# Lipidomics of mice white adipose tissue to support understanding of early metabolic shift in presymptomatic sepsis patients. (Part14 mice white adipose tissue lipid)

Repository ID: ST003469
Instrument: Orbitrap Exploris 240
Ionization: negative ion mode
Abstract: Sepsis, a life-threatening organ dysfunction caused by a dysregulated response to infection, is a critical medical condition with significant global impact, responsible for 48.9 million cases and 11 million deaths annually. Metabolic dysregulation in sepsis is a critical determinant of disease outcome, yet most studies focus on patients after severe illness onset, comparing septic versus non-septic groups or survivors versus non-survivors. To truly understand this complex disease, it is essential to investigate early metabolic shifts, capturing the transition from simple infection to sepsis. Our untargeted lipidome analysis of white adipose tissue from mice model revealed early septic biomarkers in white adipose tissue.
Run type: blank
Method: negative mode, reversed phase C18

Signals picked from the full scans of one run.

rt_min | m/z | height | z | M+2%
13.01 | 359.871 | 3.5e4 | - | -
13.01 | 671.799 | 2.4e4 | - | -
13.04 | 213.870 | 3.2e4 | - | -
13.04 | 248.850 | 2.5e4 | - | -
13.04 | 521.991 | 2.3e4 | - | -
13.05 | 206.966 | 2.7e4 | - | -
13.06 | 556.814 | 3.2e4 | - | -
13.06 | 596.009 | 3.0e4 | - | -
13.06 | 252.917 | 2.6e4 | - | -
13.06 | 641.776 | 2.4e4 | - | -
13.07 | 878.216 | 3.0e4 | - | -
13.07 | 234.912 | 2.9e4 | - | -
13.07 | 225.025 | 2.5e4 | - | -
13.07 | 353.200 | 2.5e4 | - | -
13.07 | 443.832 | 2.4e4 | - | -
13.08 | 208.937 | 2.8e4 | - | -
13.08 | 298.156 | 2.7e4 | - | -
13.08 | 517.112 | 2.7e4 | - | -
13.09 | 222.811 | 4.7e4 | - | -
13.09 | 688.264 | 3.1e4 | - | -
13.09 | 241.883 | 2.6e4 | - | -
13.09 | 262.893 | 2.6e4 | - | -
13.11 | 308.936 | 2.6e4 | - | -
13.11 | 447.106 | 2.4e4 | - | -
13.12 | 384.875 | 3.5e4 | - | -
13.12 | 436.877 | 3.5e4 | - | -
13.12 | 250.981 | 2.7e4 | - | -
13.12 | 507.876 | 2.5e4 | - | -
13.13 | 569.846 | 3.1e4 | - | -
13.13 | 455.141 | 2.8e4 | - | -
13.13 | 366.905 | 2.6e4 | - | -
13.13 | 712.838 | 2.6e4 | - | -
13.13 | 320.875 | 2.4e4 | - | -
13.14 | 291.200 | 5.2e4 | - | -
13.14 | 731.176 | 4.1e4 | - | -
13.14 | 370.886 | 2.9e4 | - | -
13.15 | 407.187 | 4.4e4 | - | -
13.15 | 608.330 | 4.0e4 | - | -
13.15 | 609.826 | 4.0e4 | - | -
13.15 | 462.117 | 2.6e4 | - | -
